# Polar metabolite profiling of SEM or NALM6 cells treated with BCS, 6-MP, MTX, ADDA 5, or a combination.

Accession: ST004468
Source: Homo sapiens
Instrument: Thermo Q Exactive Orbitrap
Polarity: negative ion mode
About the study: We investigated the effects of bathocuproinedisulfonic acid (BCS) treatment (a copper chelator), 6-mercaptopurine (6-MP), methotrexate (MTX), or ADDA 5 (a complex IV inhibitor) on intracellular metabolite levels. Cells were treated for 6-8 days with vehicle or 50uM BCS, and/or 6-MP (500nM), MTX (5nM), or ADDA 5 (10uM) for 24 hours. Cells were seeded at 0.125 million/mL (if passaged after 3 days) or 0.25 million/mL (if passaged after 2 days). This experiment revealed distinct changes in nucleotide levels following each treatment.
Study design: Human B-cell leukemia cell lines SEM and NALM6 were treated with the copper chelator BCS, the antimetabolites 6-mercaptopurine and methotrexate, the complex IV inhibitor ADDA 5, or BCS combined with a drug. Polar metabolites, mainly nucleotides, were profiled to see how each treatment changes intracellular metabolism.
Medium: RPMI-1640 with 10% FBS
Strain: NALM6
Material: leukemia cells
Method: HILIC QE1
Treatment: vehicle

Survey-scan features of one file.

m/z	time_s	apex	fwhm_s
258.004	230	6.9e6	26
153.992	230	6.8e6	6
205.974	230	4.2e6	11
257.952	230	3.5e6	5
226.010	230	3.4e6	4
258.020	230	2.0e6	14
201.997	230	2.0e6	10
275.013	230	1.7e6	6
305.979	230	1.7e6	5
212.984	231	7.1e6	16
261.974	231	6.2e6	11
812.920	231	4.4e6	6
197.977	231	3.9e6	11
124.987	231	3.8e6	10
126.986	231	3.3e6	11
822.911	231	2.5e6	6
246.970	231	1.9e6	7
395.171	231	1.4e6	14
394.916	233	1.0e6	7
259.966	233	3.7e6	4
230.004	233	1.4e6	6
237.977	235	1.8e6	5
275.973	238	7.2e6	4
229.959	238	6.1e6	4
87.996	238	4.1e6	5
246.985	238	4.0e6	5
232.993	238	3.9e6	33
258.095	238	3.8e6	10
220.974	238	3.1e6	15
87.995	238	2.6e6	16
243.985	238	2.5e6	14
395.180	238	2.1e6	10
244.008	238	1.2e6	10
182.010	239	3.7e6	13
235.978	239	3.2e6	19
247.978	239	2.9e6	14
263.972	239	1.5e6	15
277.944	242	3.4e6	10
257.956	242	2.8e6	6
258.631	244	6.3e5	10
82.996	244	6.7e6	10
260.969	244	5.7e6	13
188.984	244	5.3e6	11
214.987	244	4.9e6	11
208.974	244	4.9e6	11
164.989	244	4.8e6	11
174.002	244	4.7e6	11
256.974	244	4.2e6	5
123.994	244	3.8e6	11
202.987	244	3.5e6	11
123.009	244	2.6e6	10
228.008	244	2.3e6	16
306.962	244	2.1e6	10
286.972	244	1.6e6	11
245.972	246	6.2e6	8
185.969	246	4.9e6	11
177.979	246	4.8e6	11
258.091	246	3.9e6	4
123.986	246	3.2e6	6
228.951	246	2.3e6	6
338.958	246	2.0e6	5
94.996	246	1.9e6	8
147.015	246	1.7e6	11
310.977	246	1.5e6	12
416.947	246	7.3e5	6
394.908	247	1.9e6	6
212.984	247	7.1e6	11
198.002	247	4.5e6	10
134.007	247	4.3e6	11
212.018	247	3.6e6	6
257.874	247	3.5e6	10
395.015	247	3.3e6	17
202.014	247	2.5e6	6
139.023	247	2.3e6	11
201.997	247	2.1e6	11
95.014	247	1.7e6	6
395.169	247	1.4e6	6
261.669	248	2.3e6	19
322.989	248	5.0e5	6
171.015	249	7.1e6	16
257.960	249	6.0e6	17
258.008	249	5.9e6	13
154.985	249	5.7e6	11
306.967	249	5.5e6	11
306.971	249	4.4e6	5
201.021	249	3.9e6	11
184.023	249	3.4e6	11
237.977	249	1.6e6	6
244.008	249	9.7e5	6
245.031	249	5.9e5	5
278.998	249	4.9e5	6
257.870	250	4.0e6	10
124.987	250	3.6e6	11
258.020	250	1.7e6	5
257.936	250	1.7e6	6
155.976	252	6.1e6	11
236.969	252	3.7e6	17
241.974	252	2.6e6	11
91.727	252	2.6e6	10
303.007	252	1.6e6	5
305.979	252	1.3e6	10
625.950	254	6.5e6	5
277.990	254	4.8e6	6
307.000	254	4.0e6	6
307.010	254	2.6e6	13
247.978	254	2.5e6	5
302.015	254	2.1e6	5
275.014	254	1.6e6	6
230.004	254	1.5e6	5
391.340	254	1.4e6	6
427.940	254	1.4e6	5
288.976	254	1.3e6	6
382.966	257	7.1e6	6
258.092	257	3.4e6	7
335.017	257	3.0e6	4
261.990	257	2.9e6	12
395.176	257	2.7e6	17
243.991	257	2.4e6	5
243.985	257	2.1e6	6
263.972	257	2.0e6	5
345.002	257	1.6e6	13
232.986	257	1.4e6	6
258.999	258	2.5e6	6
261.669	258	2.3e6	10
241.974	258	1.7e6	5
129.019	258	3.7e6	17
257.872	258	3.6e6	4
257.952	258	2.2e6	5
257.927	258	9.2e5	6
135.030	262	1.3e6	6
256.009	262	1.2e6	6
245.972	263	6.1e6	4
395.008	263	4.4e6	5
394.758	263	2.6e6	5
139.023	263	2.2e6	10
243.991	263	2.1e6	5
261.990	263	1.0e6	6
366.971	263	5.8e5	11
626.953	264	1.5e6	3
426.956	264	8.9e5	6
278.999	264	8.2e5	6
416.947	264	7.1e5	10
154.985	265	6.9e6	35
154.963	265	3.6e6	10
233.977	265	3.6e6	5
257.952	265	3.1e6	4
263.972	265	2.3e6	5
258.016	265	2.0e6	5
256.063	265	1.1e6	4
257.935	265	9.2e5	8
364.992	265	7.9e5	10
229.959	266	7.1e6	12
153.992	266	5.7e6	6
207.983	266	4.5e6	16
262.984	266	4.3e6	6
123.986	266	4.0e6	10
154.996	266	3.7e6	8
812.920	266	2.8e6	8
174.015	266	2.5e6	8
146.007	266	2.3e6	8
394.916	266	2.1e6	10
141.985	266	2.1e6	8
201.997	266	2.0e6	11
88.107	268	2.1e6	5
277.976	269	7.2e6	18
398.968	269	5.5e6	13
256.974	269	5.4e6	11
277.990	269	5.1e6	6
198.002	269	4.4e6	14
208.974	269	4.4e6	16
257.868	269	3.7e6	5
200.013	269	3.2e6	11
394.751	269	2.3e6	11
151.994	269	1.9e6	14
262.978	269	1.9e6	10
258.020	269	1.8e6	5
230.995	269	1.5e6	3
234.970	271	6.3e6	12
201.021	271	5.1e6	16
188.984	271	4.9e6	16
134.007	271	4.7e6	16
202.987	271	4.2e6	16
126.986	271	2.9e6	16
214.995	271	2.9e6	8
120.999	271	2.9e6	16
124.987	271	2.3e6	21
364.992	271	1.2e6	8
261.974	272	6.4e6	16
174.002	273	4.4e6	16
395.174	273	2.4e6	16
310.977	273	2.1e6	11
237.977	273	2.0e6	17
87.997	274	6.6e6	16
245.972	274	6.0e6	5
625.949	274	5.1e6	5
87.995	274	4.9e6	14
173.007	274	3.3e6	10
88.105	274	3.3e6	14
205.974	274	3.1e6	16
91.727	274	2.7e6	16
205.982	274	1.9e6	14
135.986	276	7.2e6	16
228.979	276	6.9e6	4
278.984	276	6.0e6	13
257.960	276	5.9e6	12
306.967	276	5.8e6	4
206.990	276	5.6e6	16
234.985	276	5.3e6	32
139.985	276	5.1e6	30
225.997	276	5.1e6	4
153.992	276	4.9e6	6
236.969	276	4.7e6	10
164.989	276	4.2e6	19
235.978	276	4.1e6	7
226.010	276	4.0e6	4
258.095	276	3.8e6	9
394.923	276	3.7e6	8
192.979	276	3.7e6	8
168.046	276	3.5e6	16
352.981	276	3.1e6	30
247.978	276	3.0e6	13
232.986	276	2.6e6	4
395.181	276	2.1e6	15
259.963	276	2.1e6	16
258.031	276	1.5e6	8
366.971	277	5.0e5	6
258.008	277	6.2e6	8
257.872	277	5.1e6	10
307.004	277	4.8e6	6
232.993	277	4.7e6	17
228.008	277	2.7e6	8
259.966	277	1.7e6	5
154.981	281	3.0e6	6
95.014	281	2.2e6	8
345.002	281	2.0e6	3
78.906	284	4.6e6	10
258.092	284	4.3e6	10
258.999	284	3.9e6	4
123.986	284	3.2e6	11
168.046	284	2.8e6	10
173.007	284	2.7e6	11
229.016	284	2.7e6	19
176.984	284	2.3e6	11
243.990	284	2.0e6	11
257.934	284	1.5e6	7
228.997	285	6.1e6	11
214.987	285	5.1e6	17
134.007	285	5.0e6	11
307.000	285	4.2e6	8
198.002	285	3.7e6	11
120.999	285	3.4e6	11
243.985	285	3.3e6	10
192.979	285	3.2e6	11
241.975	285	3.1e6	6
124.987	285	2.6e6	10
214.995	285	2.2e6	8
174.015	285	2.1e6	6
309.994	285	1.1e6	10
246.970	285	1.1e6	5
398.968	287	4.8e6	12
208.974	287	4.2e6	11
220.974	287	3.3e6	8
91.727	287	2.7e6	17
259.963	287	2.6e6	10
198.986	287	1.9e6	6
188.984	289	6.5e6	11
185.969	289	5.1e6	37
795.937	289	4.6e6	11
262.989	289	4.1e6	6
197.481	289	3.9e6	8
212.018	289	3.7e6	11
258.012	289	3.4e6	8
353.975	289	2.9e6	5
178.987	289	2.5e6	10
395.022	289	2.5e6	8
310.977	289	1.6e6	11
286.972	289	1.1e6	11
261.661	290	2.0e6	68
263.972	290	1.8e6	5
98.743	290	5.4e6	13
155.976	290	5.0e6	19
201.021	290	4.4e6	10
123.994	290	3.8e6	10
306.971	290	3.7e6	12
236.969	290	3.7e6	16
395.008	290	3.0e6	13
306.962	290	2.0e6	5
98.991	290	1.7e6	8
394.901	290	1.5e6	3
395.179	290	1.4e6	5
394.760	290	1.4e6	16
261.974	292	6.6e6	15
257.871	292	4.3e6	10
232.986	292	3.6e6	13
262.983	292	3.1e6	5
246.970	292	1.9e6	3
291.974	293	1.3e6	3
436.046	295	6.7e6	5
306.967	295	5.4e6	14
413.084	295	3.5e6	5
382.966	295	3.1e6	8
364.062	295	1.9e6	5
243.991	295	1.8e6	7
259.018	295	1.8e6	8
241.975	295	1.8e6	5
306.019	295	1.8e6	8
229.999	295	1.5e6	5
221.982	295	1.4e6	7
230.995	295	1.4e6	7
426.956	295	1.2e6	10
333.043	297	6.6e6	8
167.005	297	6.5e6	13
812.921	297	5.3e6	10
625.950	297	4.9e6	6
641.945	297	4.5e6	6
134.007	297	3.1e6	5
120.999	297	2.8e6	6
259.963	297	1.7e6	5
237.977	297	1.6e6	5
257.939	297	1.3e6	6
339.084	297	1.2e6	8
243.060	297	1.1e6	4
226.009	297	1.1e6	6
277.944	298	2.3e6	4
290.991	298	2.0e6	8
395.015	298	1.1e6	3
258.024	298	6.9e5	10
137.105	300	5.3e6	11
272.003	300	5.2e6	10
128.035	300	4.5e6	14
350.010	300	3.7e6	15
351.012	300	3.3e6	18
123.015	300	2.9e6	13
154.981	300	2.6e6	19
94.981	300	2.3e6	13
274.001	300	2.1e6	13
367.007	300	1.6e6	10
168.013	300	1.5e6	13
380.987	300	1.4e6	14
165.997	300	1.0e6	10
307.000	300	9.3e5	8
230.009	300	8.5e5	6
383.978	300	8.0e5	5
263.998	300	7.9e5	5
627.945	300	7.9e5	6
414.087	300	6.6e5	5
372.958	300	6.4e5	10
291.975	300	5.7e5	6
156.996	301	7.2e5	5
214.010	301	7.1e5	13
261.990	301	5.2e5	4
321.002	302	6.1e5	14
595.982	302	5.1e5	7
416.948	304	3.1e6	13
594.979	304	2.1e6	13
760.965	304	1.2e6	8
273.006	304	8.3e5	8
283.265	304	8.3e5	10
182.995	304	6.9e5	8
123.994	304	5.9e5	6
167.989	304	5.8e5	19
212.075	304	5.7e5	11
814.919	304	5.6e5	5
153.031	304	5.6e5	46
165.067	304	5.5e5	18
348.996	304	4.4e5	11
233.031	306	6.5e6	9
182.010	306	6.4e6	61
101.025	306	2.8e6	16
249.062	306	2.8e6	13
366.971	306	1.6e6	18
255.233	306	1.4e6	9
229.083	306	1.3e6	8
148.044	306	1.2e6	8
122.025	306	1.2e6	50
125.047	306	1.1e6	11
144.030	306	9.7e5	13
192.030	306	8.9e5	8
130.023	306	8.3e5	11
165.041	306	7.1e5	6
258.008	306	6.6e5	5
135.057	306	6.0e5	22
443.096	306	5.5e5	13
157.124	306	5.3e5	10
114.020	306	5.3e5	18
395.941	306	5.2e5	6
183.995	306	5.0e5	6
151.051	306	5.0e5	10
641.945	307	5.3e6	3
410.960	307	1.9e6	5
492.933	307	9.5e5	3
476.956	307	6.9e5	4
395.175	307	6.8e5	10
460.961	307	6.7e5	4
140.035	308	7.0e5	8
192.023	308	5.8e5	10
586.993	309	5.1e6	14
391.034	309	3.8e6	3
426.938	309	3.0e6	8
111.009	309	2.7e6	16
